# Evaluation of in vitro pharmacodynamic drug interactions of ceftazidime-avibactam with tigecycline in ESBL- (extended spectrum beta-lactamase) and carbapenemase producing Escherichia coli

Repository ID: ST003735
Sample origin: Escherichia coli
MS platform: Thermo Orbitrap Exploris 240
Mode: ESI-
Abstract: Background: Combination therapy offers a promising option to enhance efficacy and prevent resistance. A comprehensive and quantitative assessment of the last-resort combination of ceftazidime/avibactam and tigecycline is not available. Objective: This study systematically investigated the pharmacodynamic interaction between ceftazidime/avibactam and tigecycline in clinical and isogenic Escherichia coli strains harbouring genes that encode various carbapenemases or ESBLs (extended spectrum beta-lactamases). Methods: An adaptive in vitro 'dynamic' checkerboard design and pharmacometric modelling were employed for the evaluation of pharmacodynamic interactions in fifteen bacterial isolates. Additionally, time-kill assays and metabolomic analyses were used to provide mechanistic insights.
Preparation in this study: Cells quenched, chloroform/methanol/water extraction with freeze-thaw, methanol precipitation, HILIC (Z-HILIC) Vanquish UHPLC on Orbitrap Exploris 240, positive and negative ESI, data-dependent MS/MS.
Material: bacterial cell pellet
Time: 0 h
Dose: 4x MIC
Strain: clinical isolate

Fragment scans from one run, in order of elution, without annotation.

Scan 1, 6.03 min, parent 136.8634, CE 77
m/z: 136.863 99.033 93.035 90.096
Int.: 100 8 29 7

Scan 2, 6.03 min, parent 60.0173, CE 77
m/z: 60.017
Int.: 100

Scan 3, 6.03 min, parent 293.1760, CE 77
m/z: 236.105 221.155 220.147 193.161 192.116 71.014
Int.: 56 100 57 7 10 6

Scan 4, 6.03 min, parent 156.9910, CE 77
m/z: 69.462 59.014 56.174
Int.: 5 100 6

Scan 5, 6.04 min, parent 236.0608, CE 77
m/z: 192.117 184.917 177.091 154.058 59.014
Int.: 15 7 11 20 100

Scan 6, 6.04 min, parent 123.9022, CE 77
m/z: 123.902 92.683 90.593 85.129 78.662 69.108 59.525 44.106
Int.: 100 9 8 7 9 7 8 7

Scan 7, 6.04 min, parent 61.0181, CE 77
m/z: 61.018
Int.: 100

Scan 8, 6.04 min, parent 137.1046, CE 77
m/z: 137.105 93.035 51.060
Int.: 100 4 1

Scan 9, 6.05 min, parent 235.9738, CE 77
m/z: 160.946 154.058 88.923 59.014
Int.: 8 31 8 100

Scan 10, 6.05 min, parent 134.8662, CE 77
m/z: 134.866 107.081 90.904 76.162 67.183 66.715 49.638
Int.: 100 3 2 2 2 2 3

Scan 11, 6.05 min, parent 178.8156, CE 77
m/z: 178.815 80.917 78.919
Int.: 100 31 19

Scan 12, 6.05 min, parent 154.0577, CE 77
m/z: 154.058 48.000
Int.: 5 100

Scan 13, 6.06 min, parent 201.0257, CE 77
m/z: 201.026 157.035 59.014
Int.: 6 6 100

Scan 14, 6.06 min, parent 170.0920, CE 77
m/z: 170.092 153.065 72.009
Int.: 70 100 49

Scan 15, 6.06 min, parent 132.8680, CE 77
m/z: 132.868 86.368 57.035 43.703
Int.: 100 3 5 5

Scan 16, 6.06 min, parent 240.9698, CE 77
m/z: 95.036 61.989 59.014
Int.: 8 20 100

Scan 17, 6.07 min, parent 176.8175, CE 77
m/z: 176.818 153.282 133.092 115.832 78.919 45.625
Int.: 100 8 9 10 54 9

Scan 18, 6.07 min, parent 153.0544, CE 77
m/z: 48.000 46.996 42.941 40.971
Int.: 100 12 7 8

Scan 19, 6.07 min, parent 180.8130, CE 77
m/z: 180.813 142.807 90.796 83.025 80.917
Int.: 100 10 8 23 30

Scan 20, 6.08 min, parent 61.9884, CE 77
m/z: 61.988 45.994
Int.: 100 7

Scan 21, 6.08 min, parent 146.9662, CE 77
m/z: 61.988 45.993
Int.: 100 5

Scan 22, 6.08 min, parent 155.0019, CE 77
m/z: 96.905 91.168 71.371 69.730 49.161 40.430
Int.: 87 100 82 82 88 100

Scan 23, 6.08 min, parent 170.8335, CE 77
m/z: 170.834 165.050 101.000 94.075 40.995
Int.: 100 15 13 17 16

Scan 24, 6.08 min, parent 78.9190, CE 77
m/z: 78.919 72.341 67.019 55.965
Int.: 100 3 3 3

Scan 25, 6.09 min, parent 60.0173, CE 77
m/z: 60.017
Int.: 100

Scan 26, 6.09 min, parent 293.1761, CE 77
m/z: 236.105 221.155 220.147 192.116 154.183 141.875 71.014 50.027
Int.: 58 100 55 10 5 5 7 6

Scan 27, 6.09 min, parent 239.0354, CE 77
m/z: 174.010 61.988 54.069
Int.: 4 100 5

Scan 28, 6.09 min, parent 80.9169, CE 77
m/z: 80.917 60.437 43.261 41.383
Int.: 100 2 2 2

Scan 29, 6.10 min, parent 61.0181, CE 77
m/z: 61.018
Int.: 100

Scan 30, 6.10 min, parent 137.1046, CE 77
m/z: 137.105 93.035 90.034
Int.: 100 8 1

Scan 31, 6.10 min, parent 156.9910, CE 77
m/z: 111.246 105.147 94.357 82.371 67.196 59.014 49.079 48.543
Int.: 4 5 5 5 5 100 4 4

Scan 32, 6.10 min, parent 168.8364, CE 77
m/z: 168.837 158.539 157.141 82.610 52.162
Int.: 100 10 10 10 11

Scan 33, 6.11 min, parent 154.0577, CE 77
m/z: 154.058 48.000
Int.: 5 100

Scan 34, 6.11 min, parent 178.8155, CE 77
m/z: 178.815 84.031 80.917 78.919
Int.: 100 4 24 17

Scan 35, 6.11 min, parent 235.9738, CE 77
m/z: 154.058 143.995 81.903 73.095 59.014
Int.: 33 6 7 7 100

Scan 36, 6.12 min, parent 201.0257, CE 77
m/z: 201.025 157.036 59.014
Int.: 7 7 100

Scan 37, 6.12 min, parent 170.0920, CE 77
m/z: 170.093 153.065 78.919 74.877 72.009
Int.: 58 100 23 13 45

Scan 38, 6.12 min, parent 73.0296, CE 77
m/z: 73.030 55.860
Int.: 100 5

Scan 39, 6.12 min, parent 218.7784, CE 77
m/z: 218.778 80.917 78.919
Int.: 37 100 38

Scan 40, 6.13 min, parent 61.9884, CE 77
m/z: 61.988 45.994
Int.: 100 7

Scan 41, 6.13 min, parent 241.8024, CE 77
m/z: 241.801 61.988
Int.: 7 100

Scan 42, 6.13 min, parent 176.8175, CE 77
m/z: 176.817 124.509 120.455 110.301 92.782 79.589 78.919 55.801 49.431
Int.: 100 9 8 8 9 10 59 8 9

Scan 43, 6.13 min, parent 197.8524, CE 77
m/z: 90.396 76.288 68.471 61.988
Int.: 4 4 4 100

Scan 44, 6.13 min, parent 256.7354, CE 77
m/z: 256.736 78.919
Int.: 33 100

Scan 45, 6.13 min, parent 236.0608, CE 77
m/z: 154.058 119.946 95.006 59.014
Int.: 40 8 9 100

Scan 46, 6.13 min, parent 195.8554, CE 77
m/z: 141.976 70.011 61.988 54.925
Int.: 5 5 100 4

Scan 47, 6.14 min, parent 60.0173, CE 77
m/z: 60.017 59.014
Int.: 100 1

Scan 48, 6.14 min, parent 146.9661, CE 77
m/z: 61.988 45.994
Int.: 100 5

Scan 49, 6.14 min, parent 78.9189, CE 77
m/z: 78.919 66.241
Int.: 100 1

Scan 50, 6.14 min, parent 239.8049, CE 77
m/z: 228.826 161.003 65.018 61.988
Int.: 4 5 5 100

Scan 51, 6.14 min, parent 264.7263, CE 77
m/z: 264.726 125.846 80.917 78.919 59.014
Int.: 34 5 100 19 16

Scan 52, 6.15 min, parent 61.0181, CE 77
m/z: 61.018
Int.: 100

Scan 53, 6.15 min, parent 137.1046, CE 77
m/z: 137.105 93.035 41.961 40.949
Int.: 100 3 1 1

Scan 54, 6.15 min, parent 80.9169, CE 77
m/z: 80.917 51.378 51.106 47.076 44.451
Int.: 100 2 2 2 2

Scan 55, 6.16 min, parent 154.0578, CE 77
m/z: 154.058 48.000
Int.: 5 100

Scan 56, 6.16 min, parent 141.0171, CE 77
m/z: 59.014
Int.: 100

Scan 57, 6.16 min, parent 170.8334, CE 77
m/z: 170.833 113.540 102.816 97.489 64.198 58.029 57.382 55.211 42.108
Int.: 100 5 4 4 4 5 4 4 4

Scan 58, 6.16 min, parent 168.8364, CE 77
m/z: 168.837 130.992 76.666 62.835 57.353 53.801 45.177
Int.: 100 6 6 7 5 6 6

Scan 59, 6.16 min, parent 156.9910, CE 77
m/z: 119.623 118.552 80.530 75.605 59.014
Int.: 7 7 7 7 100

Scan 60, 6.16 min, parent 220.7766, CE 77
m/z: 155.935 80.917 78.919
Int.: 4 100 35

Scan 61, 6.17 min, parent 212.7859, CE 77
m/z: 212.786 78.919
Int.: 35 100

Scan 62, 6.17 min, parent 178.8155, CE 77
m/z: 178.815 117.090 80.917 78.919
Int.: 100 4 30 26

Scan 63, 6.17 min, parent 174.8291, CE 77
m/z: 174.829 160.317 141.687 136.583 95.572 73.322 59.014 56.762 42.862
Int.: 100 9 11 9 12 10 9 10 9

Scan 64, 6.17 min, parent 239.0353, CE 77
m/z: 209.192 96.032 61.988 58.141
Int.: 5 4 100 4

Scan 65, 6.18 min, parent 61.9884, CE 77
m/z: 61.988 45.994
Int.: 100 6

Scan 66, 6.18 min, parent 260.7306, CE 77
m/z: 260.730 80.917 78.919 71.988
Int.: 63 100 68 4

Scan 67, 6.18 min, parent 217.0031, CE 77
m/z: 217.004 174.993 80.917 78.919 59.014
Int.: 5 19 100 69 69

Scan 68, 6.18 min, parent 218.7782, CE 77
m/z: 218.779 80.917 78.919
Int.: 34 100 33

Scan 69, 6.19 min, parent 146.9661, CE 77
m/z: 61.988 45.994
Int.: 100 4

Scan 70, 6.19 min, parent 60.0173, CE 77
m/z: 60.017
Int.: 100

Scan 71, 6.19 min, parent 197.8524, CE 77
m/z: 61.988
Int.: 100

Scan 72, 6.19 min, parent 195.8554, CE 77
m/z: 195.857 164.178 61.988 45.994
Int.: 4 4 100 5

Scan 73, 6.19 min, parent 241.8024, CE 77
m/z: 241.803 105.339 91.466 69.453 61.988
Int.: 8 5 5 5 100

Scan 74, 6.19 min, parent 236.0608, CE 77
m/z: 177.091 154.058 86.831 59.014
Int.: 8 41 7 100

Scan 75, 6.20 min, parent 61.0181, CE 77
m/z: 61.018
Int.: 100

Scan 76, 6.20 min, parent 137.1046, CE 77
m/z: 137.105 94.981 76.970 51.027
Int.: 100 2 1 1

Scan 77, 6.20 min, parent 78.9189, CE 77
m/z: 78.919 51.605
Int.: 100 5

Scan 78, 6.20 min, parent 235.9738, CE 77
m/z: 203.831 192.114 182.902 154.058 111.005 98.132 59.014
Int.: 10 8 8 60 8 9 100

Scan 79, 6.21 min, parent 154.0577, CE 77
m/z: 154.058 48.000
Int.: 5 100

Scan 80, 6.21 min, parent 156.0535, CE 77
m/z: 156.055 105.037 49.995 48.000 42.989
Int.: 5 5 100 12 4

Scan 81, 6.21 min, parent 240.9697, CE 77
m/z: 61.989 61.059 59.014
Int.: 14 9 100

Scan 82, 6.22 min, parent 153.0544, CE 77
m/z: 115.024 48.000 46.996
Int.: 4 100 16

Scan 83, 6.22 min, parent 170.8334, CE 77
m/z: 170.834 91.130 87.449 70.198 43.050
Int.: 100 2 2 2 2

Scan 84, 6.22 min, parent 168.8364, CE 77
m/z: 168.837 159.452 84.811 62.675 52.290 46.449 41.905
Int.: 100 4 3 4 4 4 4

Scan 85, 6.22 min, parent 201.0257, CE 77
m/z: 201.026 157.036 59.014
Int.: 7 6 100

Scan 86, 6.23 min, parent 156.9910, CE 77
m/z: 59.014 55.943 51.894
Int.: 100 6 7

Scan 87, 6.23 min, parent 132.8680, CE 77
m/z: 132.868 98.471 80.305 58.207
Int.: 100 3 2 3

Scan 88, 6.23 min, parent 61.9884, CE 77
m/z: 61.988 45.994
Int.: 100 7

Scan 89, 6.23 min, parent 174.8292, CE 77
m/z: 174.829 48.377 40.549
Int.: 100 7 7

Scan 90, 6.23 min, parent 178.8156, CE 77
m/z: 178.815 124.094 80.917 78.919
Int.: 100 21 57 31

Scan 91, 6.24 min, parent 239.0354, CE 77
m/z: 61.988
Int.: 100
